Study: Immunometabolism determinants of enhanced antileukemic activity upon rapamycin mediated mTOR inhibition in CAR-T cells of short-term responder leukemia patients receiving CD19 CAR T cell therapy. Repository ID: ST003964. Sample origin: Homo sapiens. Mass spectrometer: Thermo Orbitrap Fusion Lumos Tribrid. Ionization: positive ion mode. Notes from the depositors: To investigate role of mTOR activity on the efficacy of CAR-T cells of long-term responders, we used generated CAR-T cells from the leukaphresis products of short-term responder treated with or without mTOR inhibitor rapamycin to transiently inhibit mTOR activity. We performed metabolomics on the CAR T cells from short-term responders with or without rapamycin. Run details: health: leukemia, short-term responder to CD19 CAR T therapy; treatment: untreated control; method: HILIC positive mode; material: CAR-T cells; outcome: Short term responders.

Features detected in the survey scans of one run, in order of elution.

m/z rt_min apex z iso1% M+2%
160.133 11.55 3.3e5 1 10 -
87.044 11.55 1.6e5 - - -
86.060 11.55 1.5e5 - - -
365.105 11.55 1.2e5 - - -
120.066 11.56 1.4e5 - - -
164.029 11.56 1.3e5 - - -
134.019 11.57 4.4e5 - - -
216.022 11.57 1.6e5 - - -
291.022 11.60 5.1e5 - - -
98.984 11.60 1.2e5 - - -
247.058 11.61 7.3e5 1 9 -
269.040 11.61 4.4e5 - - -
413.040 11.61 3.8e5 1 14 6
101.060 11.61 1.1e5 - - -
471.157 11.61 1.1e5 - - -
118.086 11.62 4.7e5 1 8 -
148.043 11.62 4.2e5 - - -
120.003 11.63 8.1e5 - - -
139.123 11.64 2.1e5 - - -
284.009 11.65 2.3e5 - - -
202.006 11.65 1.8e5 - - -
120.003 11.66 8.8e5 - - -
213.962 11.66 1.2e5 - - -
146.118 11.67 1.1e6 1 8 -
81.045 11.68 4.8e5 - - -
164.930 11.68 2.8e5 - - -
255.101 11.69 8.7e5 1 8 5
277.083 11.69 4.7e5 1 11 -
95.060 11.70 2.3e5 - - -
299.065 11.70 2.0e5 - - -
190.993 11.70 1.1e5 - - -
303.068 11.71 9.5e5 1 8 9
102.128 11.71 6.7e5 - - -
106.086 11.71 5.9e5 - - -
325.050 11.71 5.3e5 1 10 7
347.032 11.71 3.5e5 - - -
203.114 11.71 1.5e5 - - -
125.107 11.73 6.6e5 - - -
102.128 11.77 6.5e5 - - -
124.087 11.77 5.2e5 - - -
280.954 11.77 4.2e5 - - -
142.948 11.77 3.4e5 - - -
362.957 11.77 1.7e5 - - -
282.950 11.77 1.7e5 - - -
338.051 11.81 4.0e5 - - -
198.974 11.81 1.1e5 - - -
84.044 11.82 1.4e6 - - -
378.060 11.82 1.3e5 - - -
302.074 11.82 1.2e5 - - -
226.084 11.83 7.7e5 - - -
362.095 11.83 7.3e5 1 11 -
408.643 11.83 4.1e5 2 29 -
248.066 11.83 2.5e5 - - -
374.051 11.83 2.3e5 - - -
460.099 11.83 2.2e5 - - -
125.000 11.83 2.1e5 - - -
405.635 11.83 1.9e5 - - -
595.153 11.83 1.7e5 - - -
521.648 11.83 1.1e5 - - -
356.078 11.84 4.7e5 1 10 -
492.669 11.84 4.4e5 - - -
86.096 11.84 2.8e5 - - -
259.107 11.84 2.7e5 - - -
361.109 11.84 2.4e5 - - -
126.136 11.84 2.4e5 - - -
537.697 11.84 2.1e5 - - -
396.033 11.84 1.5e5 - - -
365.069 11.84 1.3e5 - - -
221.567 11.84 1.3e5 - - -
705.245 11.84 1.3e5 - - -
70.022 11.84 1.1e5 - - -
184.073 11.85 5.8e5 - - -
616.194 11.85 1.7e5 - - -
426.162 11.85 1.7e5 - - -
148.073 11.85 1.6e5 - - -
98.984 11.85 1.2e5 - - -
445.135 11.85 1.1e5 - - -
442.126 11.86 3.3e5 - - -
400.051 11.86 3.0e5 - - -
152.047 11.86 2.0e5 - - -
610.181 11.86 1.1e5 - - -
101.071 11.87 2.5e5 - - -
151.048 11.87 1.6e5 - - -
349.065 11.87 1.5e5 - - -
464.091 11.87 1.2e5 - - -
465.096 11.87 1.1e5 - - -
337.109 11.88 2.9e5 - - -
371.047 11.88 2.2e5 - - -
245.045 11.88 2.0e5 - - -
166.053 11.88 1.8e5 - - -
152.032 11.88 1.5e5 - - -
359.091 11.89 7.7e5 1 14 -
81.045 11.89 4.4e5 - - -
331.093 11.89 2.8e5 1 16 -
353.074 11.89 2.7e5 - - -
263.017 11.89 1.9e5 - - -
527.142 11.89 1.9e5 - - -
273.043 11.89 1.7e5 - - -
158.154 11.90 1.4e5 - - -
207.014 11.90 1.3e5 - - -
